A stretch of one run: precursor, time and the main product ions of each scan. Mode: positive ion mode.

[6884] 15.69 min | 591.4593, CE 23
591.4585: 999, 228.9688: 6

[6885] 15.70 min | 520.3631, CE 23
202.0895: 999, 346.8196: 542, 462.0749: 535, 255.0437: 525

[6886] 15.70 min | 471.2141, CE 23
471.2141: 999, 230.7856: 17, 81.9825: 16, 77.8935: 16

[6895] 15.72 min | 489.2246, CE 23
489.2249: 999, 377.1882: 21, 433.2505: 18

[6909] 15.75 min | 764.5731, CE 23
102.1278: 999, 663.4543: 209, 607.3902: 156, 202.0778: 135, 85.1013: 48, 228.9675: 43, 551.3306: 38, 491.3760: 36, 297.7771: 30, 203.8006: 27, 223.2042: 27, 372.7729: 27, 84.0285: 27, 102.0199: 25, 334.0984: 25, 184.8749: 24, 135.9388: 23, 150.8286: 22

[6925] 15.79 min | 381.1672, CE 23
381.1671: 999, 228.9639: 8

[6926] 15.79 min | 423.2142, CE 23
423.2139: 999, 133.0856: 11, 144.8456: 7

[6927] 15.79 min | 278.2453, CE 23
278.2451: 999, 228.9666: 178, 93.0425: 98, 83.9674: 95, 139.0581: 84, 113.9821: 81

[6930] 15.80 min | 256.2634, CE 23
256.2632: 999

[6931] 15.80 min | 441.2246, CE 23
441.2243: 999, 441.1907: 49, 441.2978: 41

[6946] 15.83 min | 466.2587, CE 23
381.1671: 999, 107.9669: 666, 370.2253: 475, 213.8054: 469, 101.9399: 466, 367.7889: 463

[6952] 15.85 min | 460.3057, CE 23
202.0894: 999, 82.9450: 676, 218.1225: 564, 220.0231: 559, 128.0003: 510, 230.0118: 498, 52.0820: 498

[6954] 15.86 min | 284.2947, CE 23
284.2945: 999

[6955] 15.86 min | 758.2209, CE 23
299.0615: 999, 429.0887: 694, 503.1076: 592, 415.0367: 506, 281.0514: 467, 355.0699: 459, 359.0284: 307, 239.0952: 220, 221.0846: 201, 341.0184: 164, 167.0557: 114, 225.0434: 106, 758.2236: 79, 149.0446: 68, 342.3635: 55, 659.4639: 52, 663.0805: 51, 260.2070: 50

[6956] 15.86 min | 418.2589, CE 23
139.8538: 999, 396.0381: 980, 159.9025: 979, 62.9478: 933, 126.1038: 932

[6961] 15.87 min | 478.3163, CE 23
228.9653: 999, 437.5862: 788, 142.4518: 748, 54.1183: 732, 160.3630: 728, 75.6255: 712, 55.7524: 708, 116.7795: 695, 94.6867: 689, 96.7549: 639

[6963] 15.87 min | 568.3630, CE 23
483.2713: 999, 228.9679: 219, 183.0731: 148, 74.9781: 134, 550.2675: 130

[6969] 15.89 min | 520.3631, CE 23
350.2121: 999, 228.9640: 972, 262.2782: 957, 234.9335: 922, 320.6611: 903, 229.1704: 893, 297.1055: 872, 285.3235: 813

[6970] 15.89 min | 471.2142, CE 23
471.2139: 999, 219.1228: 24, 405.3220: 20, 78.8849: 15, 70.9246: 14, 167.8141: 14, 113.9127: 14, 467.4052: 14

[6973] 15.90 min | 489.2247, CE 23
489.2246: 999, 377.1882: 13, 433.2509: 9, 400.9851: 6, 220.2191: 5

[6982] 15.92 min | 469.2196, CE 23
469.2194: 999, 202.0896: 31, 305.0531: 22, 264.2413: 20, 102.9460: 19

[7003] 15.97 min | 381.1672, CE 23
381.1670: 999, 228.9633: 7

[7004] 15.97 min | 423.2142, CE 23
423.2139: 999, 133.0862: 9, 253.1339: 8, 89.0597: 7, 148.8912: 7, 87.9424: 6, 340.9939: 6, 160.9419: 5, 54.0680: 5, 195.1093: 5, 53.0805: 5, 111.0146: 5

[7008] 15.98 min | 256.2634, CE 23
256.2632: 999

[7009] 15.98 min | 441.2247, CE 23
441.2244: 999, 441.2984: 40

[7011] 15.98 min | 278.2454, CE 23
278.2454: 999, 228.9695: 228, 189.0516: 112, 271.0134: 106, 81.1138: 103, 75.0491: 96

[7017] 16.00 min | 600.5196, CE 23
133.0861: 999, 425.7105: 809, 80.9908: 800, 89.0599: 753, 161.1435: 740, 403.9510: 723, 438.8020: 720, 177.2250: 660

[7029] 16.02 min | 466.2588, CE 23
202.0779: 999, 381.1682: 302, 228.9706: 242, 107.9671: 160, 270.7759: 151, 399.9985: 124, 228.9584: 123, 148.9655: 120

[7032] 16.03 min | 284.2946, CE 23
284.2947: 999, 202.0779: 8

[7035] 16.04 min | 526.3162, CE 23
441.2248: 999, 202.0782: 363, 327.2021: 174, 107.9668: 170, 133.0860: 90, 441.2609: 84, 491.2262: 64, 479.6686: 64, 324.7711: 62, 234.2519: 56, 341.3830: 54

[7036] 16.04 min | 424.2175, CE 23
424.2171: 999, 202.0779: 116, 399.8824: 24, 199.9575: 23, 210.0828: 20

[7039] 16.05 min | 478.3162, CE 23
202.0894: 999, 418.8755: 610, 71.9534: 581, 138.1809: 580, 324.0148: 560, 101.9251: 495, 475.3423: 495

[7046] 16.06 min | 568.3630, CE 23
483.2711: 999, 228.9671: 220, 484.2760: 153, 64.9840: 147, 153.0038: 141, 557.6475: 140, 152.1437: 136, 298.8190: 136, 546.6348: 131, 163.1388: 128

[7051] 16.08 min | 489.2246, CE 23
489.2247: 999, 433.2500: 15, 377.1871: 13, 400.9830: 6

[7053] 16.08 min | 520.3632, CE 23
202.0895: 999, 228.9646: 680, 104.1078: 564, 204.0376: 541, 69.0082: 526, 132.8905: 521, 61.0335: 516, 192.0487: 516, 286.8300: 508, 81.0422: 466, 517.4557: 456, 319.1442: 452, 295.9493: 450, 141.0141: 426

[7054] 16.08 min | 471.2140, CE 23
471.2137: 999, 405.3219: 18, 237.1334: 17, 211.8814: 17, 340.6645: 13

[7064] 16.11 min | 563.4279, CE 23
563.4272: 999

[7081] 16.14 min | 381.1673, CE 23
381.1670: 999, 381.2974: 65, 381.3559: 25, 380.3543: 19

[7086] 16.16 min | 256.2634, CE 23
256.2632: 999

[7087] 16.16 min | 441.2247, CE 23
441.2243: 999, 441.1913: 44, 441.2981: 38

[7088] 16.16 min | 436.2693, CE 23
228.9666: 999, 202.0895: 917, 171.2041: 542, 178.8364: 495, 202.1470: 493, 113.9209: 415, 144.9142: 391, 64.0095: 390

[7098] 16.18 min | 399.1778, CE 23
399.1775: 999, 134.1177: 11, 116.1070: 10, 380.3528: 5

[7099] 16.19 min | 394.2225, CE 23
255.2984: 999, 287.7321: 995, 325.1147: 936, 275.1383: 896, 315.2138: 871, 181.1238: 864

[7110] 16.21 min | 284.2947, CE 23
284.2945: 999

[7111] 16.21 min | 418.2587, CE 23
418.2584: 999, 228.9693: 872, 64.9104: 612, 93.8679: 578, 247.1365: 522, 183.9681: 460

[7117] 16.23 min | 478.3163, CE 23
228.9662: 999, 458.7630: 674, 348.3589: 660, 65.0171: 621, 311.0170: 565

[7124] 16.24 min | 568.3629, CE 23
483.2707: 999, 183.4791: 135, 103.4072: 119, 219.0677: 114, 102.4013: 112, 65.1450: 111

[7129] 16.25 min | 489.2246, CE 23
489.2247: 999, 433.2492: 14, 377.1879: 11

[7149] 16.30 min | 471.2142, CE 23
471.2141: 999, 202.0782: 79, 228.9669: 23, 237.1339: 16, 302.8559: 13, 353.9577: 13, 125.1143: 12, 155.9406: 12, 134.1626: 12, 115.9994: 12, 169.0335: 12, 143.1595: 11, 375.6840: 11

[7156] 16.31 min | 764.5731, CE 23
102.1277: 999, 663.4527: 252, 607.3917: 131, 491.3727: 43, 343.7688: 31, 400.7719: 31, 495.2635: 30, 575.5107: 29, 551.3295: 29, 599.8507: 27, 398.7813: 27, 124.1320: 27, 145.9808: 27

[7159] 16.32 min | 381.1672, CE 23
381.1670: 999, 381.2969: 82, 381.3559: 23, 380.3520: 14

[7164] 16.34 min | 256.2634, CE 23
256.2632: 999

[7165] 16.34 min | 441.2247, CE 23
441.2244: 999, 441.1914: 47, 441.2979: 36

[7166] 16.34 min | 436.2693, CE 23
228.9677: 999, 222.0187: 820, 362.3083: 729, 64.9128: 704, 350.9753: 671, 223.9035: 653, 236.9307: 634, 74.0526: 611, 87.0102: 607

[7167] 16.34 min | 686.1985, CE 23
431.0863: 999, 429.0878: 460, 430.0888: 439, 357.0675: 350, 359.0290: 321, 355.0706: 284, 361.0266: 231, 356.0724: 223, 686.2045: 174, 202.0895: 171, 643.5919: 150, 343.0159: 138, 360.0283: 124, 239.0949: 115, 341.0176: 102, 221.0845: 100, 579.9434: 91, 484.3586: 79

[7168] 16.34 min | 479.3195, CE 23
339.1572: 999, 251.3006: 957, 134.1737: 827, 315.3287: 813

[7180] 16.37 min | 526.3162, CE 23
441.2243: 999, 441.1891: 140, 442.2282: 132, 107.9669: 131, 89.0600: 90, 327.2028: 90, 272.8629: 67, 69.0432: 65, 83.0949: 65

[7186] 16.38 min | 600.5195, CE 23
133.0860: 999, 177.1123: 942, 156.1436: 759, 148.8818: 664, 76.0011: 631, 71.9690: 623

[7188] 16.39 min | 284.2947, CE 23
284.2945: 999

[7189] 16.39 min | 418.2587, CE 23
228.9647: 999, 114.1151: 537, 61.9409: 531, 261.2638: 503

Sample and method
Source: Homo sapiens
Mass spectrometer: Thermo Orbitrap Exploris 240
Run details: material: cultured fibroblast cells; strain: HFF-hTERT fibroblasts; time: 48 hours post infection; treatment: HCMV infection (TB40/E-GFP); chromatography: Reversed phase; Phenomenex Kinetex C18 (100 x 2.1mm,2.6um)
Dataset: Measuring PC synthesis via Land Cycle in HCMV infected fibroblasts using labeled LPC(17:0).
